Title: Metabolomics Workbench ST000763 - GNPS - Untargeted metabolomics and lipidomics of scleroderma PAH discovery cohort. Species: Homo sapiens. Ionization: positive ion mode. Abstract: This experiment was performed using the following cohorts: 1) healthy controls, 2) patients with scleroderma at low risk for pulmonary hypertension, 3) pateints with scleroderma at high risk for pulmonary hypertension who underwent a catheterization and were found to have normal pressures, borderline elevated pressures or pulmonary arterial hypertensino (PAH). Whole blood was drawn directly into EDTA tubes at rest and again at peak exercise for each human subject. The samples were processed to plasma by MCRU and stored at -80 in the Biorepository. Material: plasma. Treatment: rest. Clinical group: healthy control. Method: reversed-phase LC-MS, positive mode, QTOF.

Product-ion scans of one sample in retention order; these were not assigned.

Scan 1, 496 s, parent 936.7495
strong (>30%): 878.695
medium (5-30%): 184.073 851.698 936.743

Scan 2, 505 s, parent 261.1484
strong (>30%): 98.977 99.979 140.001 141.000 158.996 159.037 160.034
medium (5-30%): 141.036 159.999 160.056 177.074 200.058 201.061 219.079 244.191
weak (<5%): 88.112

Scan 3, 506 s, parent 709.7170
strong (>30%): 604.600 709.713
medium (5-30%): 88.114 622.610
weak (<5%): 264.269 586.594

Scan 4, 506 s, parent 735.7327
strong (>30%): 88.113 630.614 735.730
medium (5-30%): 264.268 648.623
weak (<5%): 612.603

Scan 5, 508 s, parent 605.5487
strong (>30%): 236.238 237.241 587.593
medium (5-30%): 224.238 225.242 250.253 254.247 255.250 264.269 265.273 279.116 282.280 335.178 575.589
weak (<5%): 223.050 271.208 283.285 343.083

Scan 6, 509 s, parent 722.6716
strong (>30%): 369.351 605.604
medium (5-30%): 319.225 604.599 623.613 687.572
weak (<5%): 236.236 301.216 607.561

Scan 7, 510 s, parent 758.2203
strong (>30%): 758.219
medium (5-30%): 281.051 341.018 355.071 415.036 429.087 503.105
weak (<5%): 147.065 184.073 207.033 221.084 266.998 295.102 326.965 475.002 741.197

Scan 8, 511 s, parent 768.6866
strong (>30%): 768.677
medium (5-30%): 88.114 282.279 389.306 627.534
weak (<5%): 88.075 88.081 184.074 310.314 341.307 369.351 577.538 579.532 669.651 669.683 686.584 708.550 709.513

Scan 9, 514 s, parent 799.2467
strong (>30%): 799.245
medium (5-30%): 149.022 184.073 391.282 392.286
weak (<5%): 59.062 59.067 167.031 261.139 337.275 338.281 462.375 463.370 524.399 670.603 671.593 737.434 737.458 739.478 739.566 797.078

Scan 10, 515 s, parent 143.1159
strong (>30%): 59.064 101.109 143.119
medium (5-30%): 84.083 102.093
weak (<5%): 60.048

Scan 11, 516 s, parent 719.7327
strong (>30%): 719.740
medium (5-30%): 88.115 618.626 632.622
weak (<5%): 59.063 100.114 184.071 282.279 283.281 308.298 339.289 340.302 370.365 445.371 602.578 602.588 614.615 618.604 620.614 632.660 659.607 701.643 702.517 702.552

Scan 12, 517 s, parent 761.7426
strong (>30%): 184.074 644.633 662.640 761.749
medium (5-30%): 185.076 264.269 278.284 626.618 744.537
weak (<5%): 308.294 337.276 339.289 744.561

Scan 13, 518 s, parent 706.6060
strong (>30%): 706.597
medium (5-30%): 367.335 385.344
weak (<5%): 59.065 161.133 175.148 184.076 203.181 249.220 369.346 370.352 407.315 436.252 547.466 629.530 647.534 671.576 671.634 688.696 689.569 689.615

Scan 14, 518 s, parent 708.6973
strong (>30%): 708.695
medium (5-30%): 59.064 88.114 386.356 495.272 551.329 593.557 645.635 663.463 673.589 691.657
weak (<5%): 73.081 133.107 184.067 257.218 284.241 368.343 369.316 369.365 385.349 387.346 387.369 593.499 607.378 621.634 631.540 663.431 663.661 667.230 690.607 691.465 691.492 691.518 691.694

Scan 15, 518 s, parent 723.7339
strong (>30%): 88.114 618.616 723.732
medium (5-30%): 264.267 369.351 370.355 624.625 636.626
weak (<5%): 588.603 600.607 606.615 688.570 706.583

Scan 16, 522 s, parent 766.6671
strong (>30%): 766.668
medium (5-30%): 88.113
weak (<5%): 88.077 184.074 308.294 361.274 581.541 625.515 708.366 749.546

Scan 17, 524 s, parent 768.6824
strong (>30%): 768.676
medium (5-30%): 88.114
weak (<5%): 88.076 89.117 184.072 310.310 467.369 495.400 579.527 627.528

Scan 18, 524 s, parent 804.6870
strong (>30%): 804.678
medium (5-30%): 413.265 414.269
weak (<5%): 100.113 102.128 184.073 621.486 663.657 703.556 744.469 745.476 786.738

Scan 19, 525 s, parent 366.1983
strong (>30%): 88.114 279.093 366.200
medium (5-30%): 201.047 282.176
weak (<5%): 223.111

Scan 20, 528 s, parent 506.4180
strong (>30%): 88.114 116.146 506.422
medium (5-30%): 102.130 116.109 405.210 419.273 471.237
weak (<5%): 74.100 100.114 453.206

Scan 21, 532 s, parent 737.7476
strong (>30%): 88.114 632.633 737.746
medium (5-30%): 264.269 614.621 650.644

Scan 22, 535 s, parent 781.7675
strong (>30%): 132.139 722.476 722.547 746.619
medium (5-30%): 59.064 102.130 184.075 223.046 282.275 463.306 464.299 475.327 476.327 598.479 598.501 673.630 682.656 721.465 728.632 763.655 764.623 764.648
weak (<5%): 88.110 101.120 146.983 185.079 475.346 576.500 597.466 598.457 721.784 722.520 728.591 728.615 751.921 763.723

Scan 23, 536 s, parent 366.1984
strong (>30%): 88.113 279.092 366.198
medium (5-30%): 201.045
weak (<5%): 181.065 223.112 282.179 324.206

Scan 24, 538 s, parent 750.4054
strong (>30%): 709.378
medium (5-30%): 750.406

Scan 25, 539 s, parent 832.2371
strong (>30%): 832.238
medium (5-30%): 184.074 281.051 355.070
weak (<5%): 147.066 207.033 221.085 267.001 295.105 326.963 341.018 400.984 415.037 429.088 503.108 577.121 649.512 772.600 773.509 815.224

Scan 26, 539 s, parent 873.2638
strong (>30%): 873.268
medium (5-30%): 184.075 786.597
weak (<5%): 59.063 760.236 772.291 786.568 786.634 788.583 813.458 813.649 814.545 855.403 855.733 856.533 856.716 870.468

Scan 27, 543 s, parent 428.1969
strong (>30%): 88.114 102.129 356.867 428.198
medium (5-30%): 100.113 186.124 247.891 250.990 271.151

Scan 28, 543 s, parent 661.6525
strong (>30%): 626.612 661.651
medium (5-30%): 293.207 346.334
weak (<5%): 360.349 387.366

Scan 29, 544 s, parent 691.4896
strong (>30%): 691.482
medium (5-30%): 233.190 291.113 301.074 347.178 403.241 459.305 673.669 674.649
weak (<5%): 177.131 278.283 291.100 301.140 369.357 370.355 413.263 413.279 459.292 576.504 631.550 646.604

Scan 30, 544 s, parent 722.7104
strong (>30%): 722.711
medium (5-30%): 59.063 623.652
weak (<5%): 268.303 269.304 521.442 522.521 540.529 579.532 581.543 605.644 607.560 607.584 622.655 646.647 664.650 673.684 687.679 704.681 705.509

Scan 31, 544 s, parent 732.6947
strong (>30%): 732.698
medium (5-30%): 88.114 370.356
weak (<5%): 161.128 184.071 369.347 371.357 383.329 463.372 547.338 646.628 664.674 697.590

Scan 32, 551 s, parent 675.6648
strong (>30%): 360.351 640.625
medium (5-30%): 641.686 642.087 642.283 642.476 642.665 658.636 675.662
weak (<5%): 638.585

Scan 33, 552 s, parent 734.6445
strong (>30%): 734.643
medium (5-30%): 184.073 369.350 609.269 641.625
weak (<5%): 88.112 189.165 273.271 303.225 356.976 435.379 461.356 551.497 561.602 575.505 669.325 671.555 671.591 696.598 699.695 716.631 716.660 717.670

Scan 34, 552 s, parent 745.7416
strong (>30%): 88.114
medium (5-30%): 88.077

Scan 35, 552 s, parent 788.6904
strong (>30%): 100.113 184.074
medium (5-30%): 185.077 369.357 577.517 601.518 687.575 753.615 770.651 770.731
weak (<5%): 125.000 250.250 467.416 491.405 519.432 520.458 574.486 576.491 599.494 680.623 770.681 771.605 771.658 786.156

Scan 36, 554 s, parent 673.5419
strong (>30%): 638.614
medium (5-30%): 358.338
weak (<5%): 370.356 640.619

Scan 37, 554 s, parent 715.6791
strong (>30%): 715.681
medium (5-30%): 59.064 429.356
weak (<5%): 88.112 100.114 153.162 165.089 269.227 325.288 385.342 579.521

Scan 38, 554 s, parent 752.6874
strong (>30%): 752.684
medium (5-30%): 88.114
weak (<5%): 88.077 369.350 611.524 661.663 750.272

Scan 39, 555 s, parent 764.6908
strong (>30%): 764.687
medium (5-30%): 100.113 682.628 702.605
weak (<5%): 83.087 88.113 102.129 343.258 367.340 369.351 465.384 466.397 467.400 492.413 493.412 521.452 546.465 575.489 579.532 603.519 647.557 679.613 681.619 704.612 746.677 762.259

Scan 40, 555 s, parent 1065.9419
strong (>30%): 391.284 640.627 675.662 1048.866
medium (5-30%): 149.023 279.160 282.277 310.309 360.351 669.607 1048.829
weak (<5%): 167.037 308.295 408.320 641.582
